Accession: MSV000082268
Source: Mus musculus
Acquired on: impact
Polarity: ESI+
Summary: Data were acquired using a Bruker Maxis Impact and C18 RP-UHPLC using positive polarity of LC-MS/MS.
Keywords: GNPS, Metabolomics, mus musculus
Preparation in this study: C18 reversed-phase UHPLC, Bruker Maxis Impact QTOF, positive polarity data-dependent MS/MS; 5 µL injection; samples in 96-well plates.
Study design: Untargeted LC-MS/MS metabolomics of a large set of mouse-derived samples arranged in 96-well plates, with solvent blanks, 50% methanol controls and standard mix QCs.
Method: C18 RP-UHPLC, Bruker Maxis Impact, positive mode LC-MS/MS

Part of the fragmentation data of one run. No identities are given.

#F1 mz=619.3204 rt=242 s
[120.077;91 141.098;9 169.093;13 199.103;12 204.129;16 217.128;34 219.144;100 220.147;14 227.097;46 245.123;21 247.138;58 248.141;10 326.164;34 351.195;25 450.261;13 460.737;15 461.240;10 473.228;10 477.980;11 496.255;10 539.993;29 558.004;10]

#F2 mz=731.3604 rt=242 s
[86.095;23 116.068;25 120.077;27 132.100;22 136.071;23 169.130;76 187.141;33 197.123;84 198.082;27 215.134;28 217.128;25 233.145;100 279.128;66 326.164;75 328.157;22 346.169;30 398.689;25 472.206;47 472.710;28 549.749;30 550.245;22 671.327;25]

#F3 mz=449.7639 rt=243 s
[70.064;12 72.079;14 84.042;13 86.094;18 120.078;100 121.080;12 126.052;22 130.046;93 147.072;74 167.113;16 171.145;83 195.108;34 197.125;23 199.140;62 217.128;61 219.144;14 245.123;50 260.153;22 314.179;15 342.173;68 343.177;18 427.260;21]

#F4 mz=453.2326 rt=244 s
[86.094;12 120.077;100 126.052;18 130.046;54 141.098;13 147.072;37 169.093;18 171.146;42 172.149;15 195.109;14 199.102;18 199.139;35 217.128;48 218.131;15 219.144;33 227.097;13 245.123;34 247.138;28 318.174;14 342.172;22 343.176;15 344.176;16]

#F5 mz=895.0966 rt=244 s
[120.077;17 159.108;13 187.103;12 295.134;14 323.164;35 392.184;50 393.187;11 395.221;19 410.195;34 491.251;26 526.259;17 543.300;13 580.744;13 601.322;100 602.324;25 640.353;77 641.356;29 673.323;13 685.810;17 686.310;12 882.915;16 883.417;15]

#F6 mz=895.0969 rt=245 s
[120.077;21 159.109;15 226.113;15 295.134;21 296.153;15 323.164;45 392.184;70 393.187;15 395.220;25 410.195;40 491.251;33 526.259;23 543.301;16 580.745;17 601.321;48 640.352;100 641.355;36 673.323;19 685.809;22 686.312;15 882.916;17 883.417;20]

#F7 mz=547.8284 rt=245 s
[70.063;19 86.094;52 110.068;18 116.068;36 183.146;29 197.122;29 211.139;20 229.150;65 231.164;26 240.154;29 254.149;15 257.144;43 259.124;17 271.160;47 313.685;56 314.187;27 327.684;29 353.222;21 362.211;51 362.712;22 376.207;100 376.710;55]

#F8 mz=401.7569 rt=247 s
[70.064;18 86.094;10 110.068;76 111.072;4 132.098;7 138.062;6 166.059;15 178.131;29 183.147;23 206.125;9 211.140;13 223.151;81 224.155;18 229.151;17 234.120;13 251.146;100 252.149;16 261.125;5 279.140;5 330.183;5 364.229;15 376.194;7]

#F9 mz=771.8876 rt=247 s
[86.094;21 120.078;18 130.048;24 136.073;30 147.074;38 159.089;35 245.073;19 249.156;35 256.140;39 262.099;59 277.149;20 284.135;40 351.197;21 399.160;56 405.204;17 462.228;17 478.257;18 513.236;17 545.226;100 546.226;27 659.262;27 672.360;18]

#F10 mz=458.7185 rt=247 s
[70.064;11 86.094;33 110.068;19 116.068;10 120.079;78 132.099;16 136.073;100 137.074;13 146.114;24 185.162;30 207.109;47 213.121;18 213.154;27 229.151;28 235.102;36 241.113;14 243.128;10 245.181;11 257.145;11 283.138;20 365.186;26 382.171;12]

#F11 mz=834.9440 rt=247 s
[86.095;33 120.078;25 129.100;30 136.073;99 169.130;27 181.093;33 197.125;25 215.136;17 229.151;71 230.151;15 243.132;24 275.097;22 292.124;100 293.127;16 335.231;15 421.165;62 422.168;21 462.255;17 624.864;29 625.366;22 730.359;16 834.943;41]

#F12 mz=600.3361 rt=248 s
[86.095;16 101.069;10 120.078;40 129.099;27 132.100;20 136.073;100 137.075;10 183.146;39 207.110;11 211.141;18 231.167;11 235.105;8 235.140;8 244.126;14 339.198;29 478.223;10 519.796;8 533.794;10 568.322;13 582.319;12 582.820;9 591.305;17]

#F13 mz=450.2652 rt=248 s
[70.064;22 72.080;16 84.042;18 86.095;54 101.069;29 120.078;100 130.062;42 132.099;20 159.090;52 166.083;34 199.105;34 199.178;37 217.130;58 227.099;61 227.172;25 242.145;34 245.125;49 270.119;32 287.146;29 298.115;29 315.141;27 355.229;39]

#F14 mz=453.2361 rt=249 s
[72.080;13 86.094;32 101.068;15 120.079;100 121.083;11 130.063;24 143.116;14 159.089;29 166.083;40 171.110;14 199.105;33 199.177;23 217.130;68 227.099;67 242.147;18 245.125;50 268.163;15 270.120;14 298.114;16 315.142;14 326.165;17 355.227;18]

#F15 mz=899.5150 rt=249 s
[101.069;21 120.078;22 227.100;42 315.141;50 323.166;27 326.167;42 339.198;22 355.229;75 392.188;34 410.199;21 443.197;24 491.244;100 541.305;25 640.358;46 641.362;31 669.362;37 735.360;64 768.429;38 769.432;21 784.419;19 784.921;20 899.508;86]

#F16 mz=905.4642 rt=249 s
[136.073;7 199.104;9 217.130;17 227.099;36 245.125;17 265.151;8 268.161;14 326.166;39 327.170;8 330.197;7 471.218;16 473.233;6 491.244;100 492.247;30 570.285;16 638.312;7 735.361;62 736.365;30 737.367;7 740.386;13 741.388;6 905.465;39]

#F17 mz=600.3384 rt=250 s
[84.079;9 86.095;18 101.068;11 119.047;8 120.079;46 129.100;39 132.100;21 136.074;100 137.077;12 183.147;38 207.111;11 211.141;17 231.168;9 235.142;11 244.126;13 339.199;24 478.227;10 519.795;9 533.792;9 568.321;9 582.320;10 591.306;12]

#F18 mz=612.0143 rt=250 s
[70.064;12 86.095;24 104.051;12 120.079;100 129.100;19 136.074;53 137.057;13 169.131;19 179.068;30 183.147;41 196.095;54 197.126;19 211.142;13 233.162;92 234.166;13 245.111;46 261.157;53 296.194;16 342.179;20 567.339;16 567.841;14 583.320;13]

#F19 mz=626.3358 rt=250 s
[120.079;100 129.100;13 136.072;8 141.100;9 169.094;15 204.133;15 213.121;15 217.131;35 219.147;97 220.150;17 241.116;42 245.126;19 247.142;59 248.144;10 340.184;32 341.187;8 351.198;17 450.266;11 467.753;14 503.267;9 623.025;64 624.024;15]

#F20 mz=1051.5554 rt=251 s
[120.079;5 185.163;8 198.121;5 213.158;26 226.116;23 276.132;6 294.140;7 312.225;21 374.168;10 391.194;100 392.196;21 425.309;7 457.224;5 518.249;8 536.260;5 538.262;14 539.267;5 554.349;6 669.376;10 832.410;8 879.512;5 1051.556;15]

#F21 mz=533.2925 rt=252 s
[70.064;9 116.068;12 120.079;11 126.021;11 148.001;32 180.100;33 197.126;5 211.143;9 213.121;100 214.124;12 229.153;24 239.136;5 241.116;69 242.118;8 257.147;5 293.183;10 353.239;5 354.197;10 393.237;7 411.247;11 496.265;8 518.251;16]

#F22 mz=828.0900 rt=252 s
[120.079;46 201.121;28 219.132;62 226.117;28 269.103;32 323.168;62 380.168;36 392.190;100 393.192;30 397.162;29 410.198;56 485.236;50 485.737;34 491.255;27 673.330;31 682.347;50 682.845;32 747.864;45 748.365;40 821.400;54 821.900;43 822.398;28]

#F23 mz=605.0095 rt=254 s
[84.043;7 86.095;17 110.025;27 120.079;30 126.020;7 129.100;34 132.100;9 136.074;45 159.087;7 183.145;17 208.062;10 211.142;11 258.144;7 319.237;11 337.249;32 338.254;8 339.199;16 462.262;100 463.265;21 480.272;11 482.287;12 589.328;7]

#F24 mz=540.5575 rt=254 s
[84.043;5 84.080;6 86.095;13 103.052;7 110.069;21 120.079;100 121.083;15 129.100;18 131.079;27 159.074;12 166.085;24 183.146;9 185.125;5 195.107;5 199.177;10 227.173;6 239.111;9 251.148;9 272.157;17 339.198;7 352.194;8 385.237;5]

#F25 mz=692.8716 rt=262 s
[120.080;100 204.135;10 217.133;20 219.149;9 227.103;36 229.157;9 245.130;18 247.147;9 267.149;82 268.155;23 295.146;90 296.151;19 326.174;21 351.204;21 394.212;15 395.215;11 450.272;12 462.267;12 473.237;9 570.297;8 676.365;21 677.368;26]

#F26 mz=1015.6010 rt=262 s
[337.253;16 462.269;100 463.272;29 464.272;9 480.280;36 481.284;13 498.291;19 499.292;6 516.301;7]

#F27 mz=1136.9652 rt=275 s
[147.076;7 260.161;7 296.198;4 342.182;8 455.267;14 504.284;6 601.337;100 602.340;32 603.342;6 638.353;7 640.369;7 700.405;7 887.970;7 888.473;6 933.544;4 1032.613;10 1033.615;5]

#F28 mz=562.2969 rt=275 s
[84.079;6 110.069;9 120.081;100 121.082;8 136.072;5 169.098;6 199.110;8 213.125;6 215.140;6 217.132;23 219.149;26 223.104;6 227.104;28 237.123;18 241.114;7 245.129;28 247.142;13 316.167;9 318.187;6 326.170;14 471.231;7 562.301;9]

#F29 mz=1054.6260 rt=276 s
[136.076;17 199.181;14 227.176;26 258.110;13 292.131;27 390.241;14 407.267;8 421.174;26 441.309;23 518.301;20 534.258;13 619.348;11 647.343;54 648.346;18 730.956;9 843.465;10 939.042;13 939.543;13 956.550;13 995.585;10 996.087;9 1054.626;100]

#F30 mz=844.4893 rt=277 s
[183.150;35 187.145;93 188.148;9 211.145;40 215.140;45 216.143;7 245.187;11 316.189;9 342.241;100 343.244;20 431.216;16 494.238;5 530.285;8 552.379;10 607.323;7 674.373;6 722.398;6 722.900;6 778.943;6 779.443;6 809.384;6 844.489;20]

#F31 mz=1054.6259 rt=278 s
[136.075;28 199.181;22 211.145;15 227.176;41 258.110;19 292.130;43 390.241;19 405.215;12 407.268;14 421.174;41 441.309;34 518.300;31 534.259;22 619.348;14 647.343;74 648.346;23 730.954;13 843.464;13 939.043;16 939.542;14 956.549;15 1054.625;100]

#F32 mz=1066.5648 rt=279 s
[217.134;10 241.119;34 245.130;11 316.167;8 318.183;9 340.189;33 415.236;9 485.242;15 505.268;100 506.271;26 534.310;8 562.305;13 584.311;18 749.390;82 750.394;36 751.397;10 802.418;10 820.428;23 821.432;12 901.487;17 902.488;9 1066.567;64]

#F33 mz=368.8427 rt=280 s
[103.053;16 120.081;100 121.083;5 275.130;5 284.134;6 317.141;6 326.147;9 333.153;24 333.655;11 355.266;4 356.156;9]

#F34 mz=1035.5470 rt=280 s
[120.080;16 159.113;12 212.140;10 226.120;10 295.141;11 295.177;10 296.160;11 323.172;37 392.195;56 393.197;12 395.231;15 410.205;32 491.263;31 526.273;19 543.314;15 640.369;100 641.371;36 673.339;15 787.439;10 809.379;11 922.467;14 942.827;11]

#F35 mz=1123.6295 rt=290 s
[147.076;7 245.129;5 260.162;9 296.198;6 340.164;12 342.181;8 392.195;7 455.268;12 464.286;5 504.284;6 601.337;100 602.338;34 603.343;8 638.352;13 640.369;10 700.405;8 867.968;8 868.465;7 871.476;6 933.544;7 1032.614;22 1033.618;11]

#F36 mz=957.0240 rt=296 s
[199.108;29 217.134;24 226.119;37 227.103;81 245.129;32 249.127;32 326.172;56 340.164;73 342.182;36 365.221;26 453.247;42 455.267;47 475.225;99 583.325;100 584.328;34 638.353;39 809.422;24 834.474;23 868.468;26 871.473;23 908.492;25 933.547;29]

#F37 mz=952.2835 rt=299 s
[197.130;25 199.110;25 217.135;27 226.119;40 227.105;84 245.128;26 326.173;54 340.163;81 342.180;37 365.220;27 425.256;25 453.245;35 455.270;41 457.269;89 458.271;26 583.325;100 584.330;39 609.343;25 638.355;45 809.421;28 871.474;26 933.547;35]

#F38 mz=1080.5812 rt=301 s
[217.134;12 241.119;40 245.129;15 247.145;9 279.171;11 318.182;10 340.188;47 341.191;10 485.242;20 487.257;9 519.284;100 520.286;26 562.304;12 584.310;23 763.406;75 764.409;33 802.416;12 834.444;21 835.447;10 901.486;19 902.487;9 1080.582;57]

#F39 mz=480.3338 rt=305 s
[90.056;20 147.114;13 159.116;19 172.096;22 185.132;13 199.149;19 201.167;14 209.133;30 211.148;14 213.165;37 225.163;12 227.145;34 228.144;15 229.160;13 241.195;12 293.226;13 319.243;35 320.246;14 337.255;100 338.256;39 426.302;70 427.304;34]

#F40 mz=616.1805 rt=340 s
[492.250;3 493.261;3 494.266;7 495.271;2 540.003;2 555.170;3 557.166;35 558.017;2 558.168;11 559.174;4 614.183;8 616.179;100]

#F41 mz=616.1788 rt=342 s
[540.008;2 555.168;2 557.166;32 558.165;13 559.172;3 614.183;7 616.178;100]

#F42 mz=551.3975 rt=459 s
[123.117;4 131.001;11 149.012;20 167.023;8 197.120;26 206.125;27 243.144;15 263.237;9 319.196;9 337.207;70 337.275;7 338.210;14 355.216;10 374.259;100 374.761;62 375.262;12 393.234;5]

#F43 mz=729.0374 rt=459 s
[197.119;5 206.125;5 337.206;6 374.259;55 374.761;25 375.262;8 377.267;100 378.271;17]

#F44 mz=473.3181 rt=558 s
[249.068;25 250.070;5 305.131;58 306.133;15 361.194;100 362.197;30 417.254;20 418.258;7]

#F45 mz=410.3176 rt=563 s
[121.101;5 122.072;5 150.068;20 151.075;100 152.079;11 165.091;8 177.091;5 189.088;21 190.096;5 191.108;19 203.105;18 205.122;8 206.130;8 217.122;6 218.129;5 229.123;6 274.192;5 408.296;7]

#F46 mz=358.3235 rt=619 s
[161.095;7 203.144;20 205.161;16 219.174;100 220.179;18 245.190;6 273.220;12 343.301;10 358.327;5]

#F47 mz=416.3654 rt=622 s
[150.067;16 151.075;100 152.080;15 177.091;6 191.107;17 416.365;22]

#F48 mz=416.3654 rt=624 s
[122.072;4 150.067;16 151.075;100 152.080;14 177.091;4 191.106;18 416.366;16]

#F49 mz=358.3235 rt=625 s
[161.095;4 203.143;16 204.145;4 205.161;6 217.160;5 219.175;100 220.178;20 273.221;9 274.226;5 343.300;17 344.306;6]
